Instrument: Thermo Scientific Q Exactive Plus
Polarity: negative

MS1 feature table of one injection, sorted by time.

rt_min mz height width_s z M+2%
9.63 386.0131 1.0e5 3 1 -
9.63 674.3221 8.9e4 3 - -
9.64 515.2498 3.6e5 3 2 -
9.64 693.3338 2.6e5 3 1 7
9.64 369.0228 2.6e5 4 1 -
9.64 415.0284 9.7e4 4 1 -
9.65 1147.6547 1.7e5 3 1 20
9.65 479.2393 1.6e5 3 2 -
9.65 504.2828 1.3e5 3 1 -
9.65 413.2545 9.9e4 3 - -
9.65 487.2370 9.6e4 3 1 -
9.67 107.9457 1.7e5 3 - -
9.67 448.2377 1.2e5 22 1 -
9.67 972.0253 2.7e5 2 1 -
9.67 542.2358 2.4e5 3 2 -
9.68 739.3396 9.7e5 3 1 10
9.68 538.2899 8.2e5 3 2 -
9.68 775.3615 1.1e5 3 1 -
9.68 756.3518 1.1e5 3 1 -
9.69 491.2866 1.5e5 4 1 -
9.70 416.2657 1.2e5 4 1 -
9.70 146.9661 6.4e5 3 - -
9.70 578.2466 4.6e5 8 1 -
9.70 289.6179 2.7e5 10 2 -
9.70 663.2874 2.1e5 3 1 7
9.70 623.3046 8.9e4 8 1 -
9.71 301.2023 1.2e5 4 1 -
9.72 363.1653 4.6e5 4 2 -
9.73 149.0609 4.7e5 3 - -
9.74 649.3710 1.4e5 4 1 -
9.74 523.2555 1.2e5 4 1 -
9.74 418.2816 9.1e4 6 1 -
9.74 1191.6826 8.9e4 4 1 25
9.76 737.3606 2.1e5 3 1 -
9.76 266.5886 9.2e4 12 2 -
9.76 574.2521 8.9e4 3 1 -
9.78 439.0342 1.0e6 4 1 3
9.78 670.2951 6.1e5 3 2 -
9.78 289.1560 2.1e5 4 1 -
9.78 448.2820 1.2e5 3 1 -
